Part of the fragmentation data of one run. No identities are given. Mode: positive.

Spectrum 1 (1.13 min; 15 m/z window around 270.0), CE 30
++ (5–25 %):
55.935	72.938	84.960	180.888	196.932	197.891	208.954	215.901	218.868	236.878	251.915	253.880	264.911
+++ (25–60 %):
208.883	224.927	254.889	264.873
++++ (> 60 %):
226.893

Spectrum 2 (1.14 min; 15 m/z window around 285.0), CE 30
++ (5–25 %):
55.935	61.011	84.960	178.970	208.883	222.961	226.893	253.880	254.888	254.920	264.873	276.883	282.882
+++ (25–60 %):
196.932	274.909	284.896
++++ (> 60 %):
224.927	284.931

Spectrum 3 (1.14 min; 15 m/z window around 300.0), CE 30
++ (5–25 %):
208.883	244.947
+++ (25–60 %):
51.941	55.935	61.011	84.960	194.966	196.932	225.885	226.893	254.889	268.910	272.941	274.908	284.906	284.933	294.889
++++ (> 60 %):
224.927

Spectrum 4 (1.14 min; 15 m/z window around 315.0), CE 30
++ (5–25 %):
266.912
+++ (25–60 %):
55.935	61.011	84.960	192.910	196.933	226.894	252.922	256.912	268.911	274.923	282.912	284.955	298.895
++++ (> 60 %):
224.927	284.905	302.917	312.900

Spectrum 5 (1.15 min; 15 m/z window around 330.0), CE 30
++ (5–25 %):
134.956	150.951	208.883	268.910	274.923
+++ (25–60 %):
178.946	196.957	224.927	226.893	264.873	282.883	284.907	286.873	296.856	302.918	308.856	328.945
++++ (> 60 %):
314.867

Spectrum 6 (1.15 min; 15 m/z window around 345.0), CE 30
++ (5–25 %):
91.058	93.037	136.062	222.961	224.927	252.922	256.911	274.922	328.946	329.323	340.895	344.887
+++ (25–60 %):
178.971	268.911	284.906	302.917
++++ (> 60 %):
312.901	330.912

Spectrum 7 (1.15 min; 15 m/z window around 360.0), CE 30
+++ (25–60 %):
51.941	55.935	84.960	224.928	284.906	284.955	296.857	308.857	318.895	336.802	340.895	344.875	346.888	354.856	357.898
++++ (> 60 %):
314.868	328.946	352.847

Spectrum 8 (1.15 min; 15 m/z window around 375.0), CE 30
++ (5–25 %):
51.941	84.960	268.910	284.907	308.857	331.869	334.835	350.854	362.878	370.856
+++ (25–60 %):
55.935	296.856	312.901	330.912	372.870
++++ (> 60 %):
314.867	352.846	368.891

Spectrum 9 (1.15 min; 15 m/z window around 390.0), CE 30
+++ (25–60 %):
51.941	55.935	84.960	314.870	328.842	330.913	346.847	352.847	356.886	357.833	374.832
++++ (> 60 %):
149.023	312.901	328.946	344.887	368.891	378.930	384.830

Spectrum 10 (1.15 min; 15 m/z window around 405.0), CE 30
++ (5–25 %):
51.941	282.883	336.802	342.888
+++ (25–60 %):
55.935	84.960	226.894	284.906	302.918	312.901	314.867	352.846	356.885	358.908	378.928	400.873
++++ (> 60 %):
340.896	344.886

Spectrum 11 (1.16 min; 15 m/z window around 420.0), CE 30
+++ (25–60 %):
51.941	55.935	57.071	84.960	85.102	296.855	328.841	342.920	352.846	356.836	360.931	402.839	416.921
++++ (> 60 %):
71.086	149.023	314.867	346.851	384.832

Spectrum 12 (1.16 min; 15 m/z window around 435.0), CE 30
+++ (25–60 %):
51.941	55.935	84.960	312.902	329.849	346.853	356.836	367.827	368.895	372.873	373.840	400.878	416.922	429.831
++++ (> 60 %):
344.885	356.886	384.831	418.887

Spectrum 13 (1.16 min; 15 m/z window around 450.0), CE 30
++ (5–25 %):
51.941	149.024	286.874	314.867	352.847	356.886	418.788	422.781	425.780	445.158	445.873
+++ (25–60 %):
55.935	84.960	362.795	386.796	414.791	444.798
++++ (> 60 %):
424.777

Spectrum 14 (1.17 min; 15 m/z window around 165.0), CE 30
+ (≤ 5 %):
123.945
++ (5–25 %):
56.943	72.081	72.938	90.948	97.008	102.971	104.964	111.023	132.958	139.000	141.016	150.969	158.954	158.990
+++ (25–60 %):
61.011
++++ (> 60 %):
84.960	157.011

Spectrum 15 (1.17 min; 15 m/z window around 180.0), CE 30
++ (5–25 %):
56.943	72.938	84.960	89.940	90.948	97.008	107.951	125.961	136.953	157.011	173.005	174.985
+++ (25–60 %):
61.011	79.022	168.961
++++ (> 60 %):
134.956	150.951	152.966

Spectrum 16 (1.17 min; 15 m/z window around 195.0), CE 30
++ (5–25 %):
72.939	191.013
+++ (25–60 %):
84.961	97.009	125.002	134.956	150.951	152.966	166.995	168.962	168.975	174.985	189.000	194.990
++++ (> 60 %):
157.011	184.969	185.006	194.966

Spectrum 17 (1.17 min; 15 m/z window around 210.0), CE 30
++ (5–25 %):
55.935	61.011	72.938	90.948	136.953	150.951	168.937	170.037	174.985	178.971	180.938	186.948	194.966	203.016	206.916	208.955
++++ (> 60 %):
157.011	196.932

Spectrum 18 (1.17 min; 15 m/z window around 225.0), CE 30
+ (≤ 5 %):
72.938	90.948	102.971	136.953	158.954	174.900	186.948	194.966	206.917	214.943
++ (5–25 %):
84.960	178.971	192.910	196.932	210.921	222.932
+++ (25–60 %):
222.961
++++ (> 60 %):
224.927

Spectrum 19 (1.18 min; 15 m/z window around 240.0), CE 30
+ (≤ 5 %):
72.938	180.984	183.924	206.888
++ (5–25 %):
55.935	84.960	178.971	180.888	196.932	197.891	208.883	215.901	222.961	224.898	236.878	238.942
+++ (25–60 %):
224.927
++++ (> 60 %):
226.893

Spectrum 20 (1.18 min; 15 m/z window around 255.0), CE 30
++ (5–25 %):
72.938	90.948	194.965	252.922	253.880
+++ (25–60 %):
55.935	84.960	134.956	150.951	152.967	168.961	178.971	196.933	240.971
++++ (> 60 %):
178.946	196.957	222.961	224.927

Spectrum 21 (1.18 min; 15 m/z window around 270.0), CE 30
++ (5–25 %):
51.941	55.935	84.960	180.888	196.932	197.891	208.954	215.901	218.868	219.875	236.878	251.912	253.880
+++ (25–60 %):
208.883	224.927	254.888	264.873
++++ (> 60 %):
226.894

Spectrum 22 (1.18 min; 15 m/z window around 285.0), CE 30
++ (5–25 %):
55.935	61.011	84.960	178.971	196.933	208.883	222.961	226.893	253.881	254.889	254.920	258.915	264.872	282.882
+++ (25–60 %):
284.895
++++ (> 60 %):
224.927	274.909	284.931

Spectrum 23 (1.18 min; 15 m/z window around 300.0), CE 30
++ (5–25 %):
51.941	208.883	264.873	268.912
+++ (25–60 %):
55.935	61.011	84.960	196.932	244.947	254.889	272.943	284.905	284.931	294.890
++++ (> 60 %):
194.966	224.927	226.893	274.908

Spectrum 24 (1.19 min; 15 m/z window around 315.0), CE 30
++ (5–25 %):
61.011	192.910	196.956	222.955	270.901	310.899
+++ (25–60 %):
55.935	84.960	226.893	256.912	268.911	274.923	284.955	298.893	312.900
++++ (> 60 %):
224.927	284.906	302.917

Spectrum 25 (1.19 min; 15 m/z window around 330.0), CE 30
++ (5–25 %):
134.956	150.951	256.911	274.923	312.903
+++ (25–60 %):
178.946	196.957	224.927	226.893	264.872	282.884	284.906	286.872	296.857	302.918	308.856	328.945
++++ (> 60 %):
314.867

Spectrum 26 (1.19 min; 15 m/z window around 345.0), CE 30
++ (5–25 %):
77.042	91.058	93.037	136.062	224.927	256.911	328.946	329.323	344.885
+++ (25–60 %):
178.971	222.961	268.911	274.923	284.906	302.917	340.895
++++ (> 60 %):
312.901	330.912

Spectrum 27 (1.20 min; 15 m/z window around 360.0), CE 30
++ (5–25 %):
51.941	243.903	340.898
+++ (25–60 %):
55.935	84.960	224.928	284.955	296.857	318.895	330.882	336.803	346.889	354.856	357.897
++++ (> 60 %):
314.868	328.946	344.873	352.847

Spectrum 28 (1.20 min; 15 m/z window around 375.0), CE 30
++ (5–25 %):
55.935	84.960	268.912	284.906	308.856	313.859	334.833	350.854	353.849	362.878	370.854	372.869
+++ (25–60 %):
296.856	312.902	314.867	330.912	368.893
++++ (> 60 %):
352.846

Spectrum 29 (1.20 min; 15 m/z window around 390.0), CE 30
+++ (25–60 %):
51.941	84.960	224.927	314.870	328.946	330.912	352.847	356.836	356.886	357.832
++++ (> 60 %):
55.935	149.023	312.901	344.886	368.891	374.833	378.928	384.830

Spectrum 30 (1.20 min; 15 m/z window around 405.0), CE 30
++ (5–25 %):
51.941	282.883	336.802	342.887	358.905
+++ (25–60 %):
55.935	84.960	226.894	284.906	302.917	312.901	314.868	352.846	378.927	400.877
++++ (> 60 %):
340.895	344.886	356.885

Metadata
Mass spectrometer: Thermo Q Exactive Orbitrap
Method: positive ion mode, C18 reversed phase
Material: small molecule standard mixes
Run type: standard
Run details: pulldowngroup: standards; chromatography: Reversed phase; Thermo Hypersil GOLD aQ C18 (100 x 2.1mm,1.9um); sample source: standards (STD)
Study: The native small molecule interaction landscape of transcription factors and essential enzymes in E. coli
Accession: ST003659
